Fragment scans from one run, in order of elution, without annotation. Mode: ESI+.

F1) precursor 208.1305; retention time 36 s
DOMINANT (over 30%)	208.1342
INTERMEDIATE (10 to 30%)	108.0791
MINOR (up to 10%)	97.0281, 99.9794, 101.0599, 109.0992, 114.0452, 122.0976, 124.0777, 125.0876, 130.1163, 140.9819, 141.0276, 145.0900, 150.0901, 162.0420, 162.0884, 163.0247, 167.0809, 178.9705, 186.0675, 197.0093

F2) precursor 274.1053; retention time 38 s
DOMINANT (over 30%)	274.1065
INTERMEDIATE (10 to 30%)	203.9979, 244.0625, 245.0722, 259.0912
MINOR (up to 10%)	86.0913, 109.0305, 109.0999, 125.0278, 128.1063, 130.0871, 138.0600, 145.1028, 160.0444, 171.0685, 177.0927, 199.1056, 216.0688, 229.0849, 241.0470, 262.0628, 264.1328

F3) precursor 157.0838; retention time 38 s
DOMINANT (over 30%)	157.0831
INTERMEDIATE (10 to 30%)	112.0752
MINOR (up to 10%)	84.0477, 95.0512, 99.0815, 107.0581, 112.1109, 112.9591, 113.0191, 114.0168, 121.1022, 122.0630, 125.0029, 127.1228, 128.9842, 130.0491, 136.0328, 139.0415, 139.9962, 146.9622, 152.9899, 155.0289

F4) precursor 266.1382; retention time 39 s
DOMINANT (over 30%)	266.1418
INTERMEDIATE (10 to 30%)	96.0471, 101.0631, 105.9678, 147.8871, 165.0925, 166.0891, 197.0184, 239.0035
MINOR (up to 10%)	121.0661, 122.0202, 125.0233, 205.0853, 215.0258, 218.1577, 220.0779, 220.1546, 223.1549, 227.0967, 247.0986, 248.0856, 249.0878

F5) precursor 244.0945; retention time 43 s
DOMINANT (over 30%)	244.0966
INTERMEDIATE (10 to 30%)	123.0454
MINOR (up to 10%)	81.0686, 98.0943, 105.0361, 108.0452, 109.0475, 122.0633, 125.0584, 125.0969, 128.0879, 135.0837, 149.0595, 155.0625, 165.1286, 170.0461, 198.0741, 198.9844, 199.0841, 207.1073, 225.0804, 231.0345

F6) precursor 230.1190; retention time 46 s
DOMINANT (over 30%)	230.1190
INTERMEDIATE (10 to 30%)	215.0943
MINOR (up to 10%)	86.0954, 105.0454, 112.0307, 118.9222, 140.8499, 145.0658, 147.0826, 149.1195, 167.0683, 168.0718, 169.0799, 172.0722, 179.0004, 184.1317, 185.8800, 200.0704, 211.0951, 211.1519, 212.0920, 213.0782

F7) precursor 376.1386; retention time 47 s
DOMINANT (over 30%)	376.1378
INTERMEDIATE (10 to 30%)	149.0607, 150.0527
MINOR (up to 10%)	127.0518, 142.9266, 153.8102, 157.0870, 177.9943, 178.0545, 197.0125, 211.0617, 224.0774, 225.0798, 255.0682, 256.0700, 257.0664, 272.0852, 334.1343, 341.0630, 357.1201, 374.1111, 374.2336

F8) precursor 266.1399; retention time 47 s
DOMINANT (over 30%)	166.0874, 266.1398
MINOR (up to 10%)	95.0501, 101.0596, 107.0332, 113.0219, 154.0870, 162.0919, 163.1144, 165.0434, 182.0542, 188.0726, 193.0615, 197.0130, 222.0823, 233.0422, 239.0088, 242.0350, 246.0507, 247.1699, 250.1068, 260.0513

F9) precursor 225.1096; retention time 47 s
DOMINANT (over 30%)	126.0559, 180.0690, 225.1087
INTERMEDIATE (10 to 30%)	105.0339, 123.0465, 123.0820, 130.0515, 141.0248, 150.0859, 152.0727, 162.0563, 176.0770, 182.9522, 187.0047, 188.0715, 189.0822, 193.1119, 197.0809, 197.1856, 200.9573, 207.0952, 207.1379

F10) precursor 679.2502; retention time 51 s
DOMINANT (over 30%)	337.1045, 365.1357
INTERMEDIATE (10 to 30%)	338.1100, 366.1405
MINOR (up to 10%)	367.1388

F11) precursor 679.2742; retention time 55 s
DOMINANT (over 30%)	337.1050, 365.1365
INTERMEDIATE (10 to 30%)	338.1104, 366.1415

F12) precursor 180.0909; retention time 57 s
DOMINANT (over 30%)	171.0866, 180.0904
INTERMEDIATE (10 to 30%)	136.0780, 138.9703
MINOR (up to 10%)	83.0510, 83.0875, 105.0717, 109.1010, 118.0477, 120.0822, 124.0495, 125.0403, 125.0947, 134.0950, 142.0717, 157.9781, 159.0280, 161.0127, 162.0509, 163.0856, 165.0428

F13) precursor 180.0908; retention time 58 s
DOMINANT (over 30%)	171.0861, 180.0900
INTERMEDIATE (10 to 30%)	124.0508, 144.0677
MINOR (up to 10%)	125.0939, 126.0512, 127.0047, 127.0555, 134.0391, 135.0620, 157.0742, 159.0869, 163.0691, 167.0469, 171.0519

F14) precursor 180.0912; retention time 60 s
DOMINANT (over 30%)	171.0861, 180.0925
INTERMEDIATE (10 to 30%)	124.0504, 125.0987
MINOR (up to 10%)	85.0654, 109.0422, 118.0460, 123.0451, 135.0567, 137.0180, 142.0637, 143.1026, 144.0616, 148.0386, 151.0720, 166.0561, 167.0378, 170.0617, 171.0606, 171.1517, 173.0515, 174.0567

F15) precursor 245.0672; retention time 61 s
DOMINANT (over 30%)	199.0656, 217.0761, 235.0853, 245.0697
INTERMEDIATE (10 to 30%)	152.0560, 155.0378, 182.0910, 200.0725, 201.0045, 221.0760, 227.0535, 227.1465
MINOR (up to 10%)	83.0849, 107.0491, 137.0993, 144.1033, 145.0647, 171.0324, 172.1171, 198.0890, 205.0745, 209.1558

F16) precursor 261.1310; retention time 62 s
DOMINANT (over 30%)	261.1275
INTERMEDIATE (10 to 30%)	180.0923
MINOR (up to 10%)	108.0909, 114.0929, 130.0649, 143.1036, 145.0449, 150.0502, 175.0350, 175.9977, 180.1338, 196.1031, 197.0575, 200.0670, 212.9836, 217.0523, 228.0797, 237.0689, 243.0797, 244.0473, 245.1207, 254.9645

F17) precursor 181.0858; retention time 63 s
DOMINANT (over 30%)	113.9627, 124.0504, 125.0955, 131.9753, 157.9732, 159.9689, 171.0886
INTERMEDIATE (10 to 30%)	91.0357, 95.9484, 95.9717, 110.9761, 123.0361, 126.0425, 126.1017, 133.1173, 137.0629, 139.0357, 141.9593, 144.1094, 149.0658, 165.0901, 170.9653

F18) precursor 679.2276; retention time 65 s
DOMINANT (over 30%)	337.1025, 365.1359
INTERMEDIATE (10 to 30%)	366.1362
MINOR (up to 10%)	338.1125, 365.0966, 367.1313

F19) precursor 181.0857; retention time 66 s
DOMINANT (over 30%)	92.9619, 95.9750, 111.9692, 112.0891, 115.9863, 124.0517, 131.0024, 131.9721, 142.0578, 151.0536, 152.0705, 157.9772, 159.0571, 159.9697, 163.0524
INTERMEDIATE (10 to 30%)	97.9623

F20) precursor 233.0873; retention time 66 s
DOMINANT (over 30%)	77.0375, 102.0441, 105.0311, 109.0643, 125.0316, 139.0781, 143.0729, 160.9938, 172.1365, 172.9646, 173.0205, 178.9570, 188.0373, 188.1103, 195.0225, 199.0934, 201.0236, 212.0537, 213.1019, 215.0085, 215.0934, 230.9503

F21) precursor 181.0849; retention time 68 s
DOMINANT (over 30%)	181.0825
INTERMEDIATE (10 to 30%)	141.9593, 159.9709
MINOR (up to 10%)	96.0420, 97.9679, 111.9672, 124.0562, 134.0602, 137.0996, 147.9884, 149.0936, 152.9567, 159.9365, 165.0943, 169.0669, 169.1119, 170.1115, 176.9849

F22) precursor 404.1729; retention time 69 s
DOMINANT (over 30%)	404.1684
INTERMEDIATE (10 to 30%)	149.0621, 163.0716, 401.1641, 402.6665
MINOR (up to 10%)	81.0349, 105.0362, 142.0900, 150.0500, 151.0732, 161.1031, 173.0572, 201.0829, 202.0796, 267.1446, 274.0950, 282.0526, 284.0768, 290.0999, 357.1603, 402.1033, 402.1498

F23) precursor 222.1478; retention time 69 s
DOMINANT (over 30%)	122.0981, 222.1484
INTERMEDIATE (10 to 30%)	201.0337, 211.0225
MINOR (up to 10%)	101.0239, 101.0615, 105.0332, 123.1049, 135.0926, 136.0730, 152.9584, 178.0722, 182.0064, 191.0706, 198.9554, 200.0229, 203.0307, 203.1265, 207.1346, 208.9674, 210.9990, 218.0789

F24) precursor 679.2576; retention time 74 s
DOMINANT (over 30%)	365.1373
INTERMEDIATE (10 to 30%)	337.1108, 366.1364
MINOR (up to 10%)	338.1031

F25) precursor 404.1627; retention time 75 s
DOMINANT (over 30%)	98.0595, 109.0676, 149.0541, 163.0355, 186.0751, 198.0889, 201.0594, 207.0344, 224.1447, 229.0151, 235.0836, 243.1546, 278.1322, 303.0859, 304.1248, 328.1028, 333.9985, 337.1055, 356.8601, 385.1768, 389.1601, 402.1811

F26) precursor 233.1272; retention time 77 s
DOMINANT (over 30%)	102.0560, 105.0344, 188.0707, 197.0790, 209.0690, 218.0698, 233.1269
INTERMEDIATE (10 to 30%)	77.0418, 121.1119, 123.1160, 138.1351, 151.0645, 157.0356, 174.0560, 178.9686, 179.0064, 195.0142, 203.0969, 208.1231, 212.0722, 217.1052, 219.0659

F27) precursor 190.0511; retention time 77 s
DOMINANT (over 30%)	162.0547, 190.0515
INTERMEDIATE (10 to 30%)	122.9573, 145.0309, 155.0688, 160.0336, 166.0210, 183.0056, 187.0569
MINOR (up to 10%)	84.9592, 95.0514, 99.0435, 122.0478, 127.0744, 144.0424, 144.0731, 163.0581, 165.9818, 170.9070, 173.0670, 188.1651

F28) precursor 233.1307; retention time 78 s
DOMINANT (over 30%)	102.0581, 105.0335, 142.0421, 143.0554, 146.0679, 155.0704, 161.0104, 170.0894, 188.0685, 191.0594, 197.0800, 215.0891, 217.0488, 233.1273
INTERMEDIATE (10 to 30%)	84.0883, 147.0550, 168.0678, 170.0610, 190.0480, 209.0635, 215.0289, 230.0023

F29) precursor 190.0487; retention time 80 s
DOMINANT (over 30%)	162.0556, 190.0502
INTERMEDIATE (10 to 30%)	134.1113
MINOR (up to 10%)	77.0399, 105.0381, 137.0549, 144.0445, 144.1213, 150.9824, 162.0332, 163.0537, 167.0496, 173.0453, 176.0803, 179.0212

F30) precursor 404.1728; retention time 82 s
DOMINANT (over 30%)	404.1690
INTERMEDIATE (10 to 30%)	402.1350
MINOR (up to 10%)	123.0423, 123.0808, 149.0633, 151.0371, 151.0586, 163.0406, 164.0695, 176.8904, 180.0961, 204.1060, 215.0201, 246.9391, 249.1551, 253.0716, 263.0760, 278.0308, 281.0574, 286.0673, 286.1190, 303.0834

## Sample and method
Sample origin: Homo sapiens
Acquired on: maXis
Material: feces
Title: Danone fermentation study
Keywords: fecal, fermentation, fermented foods
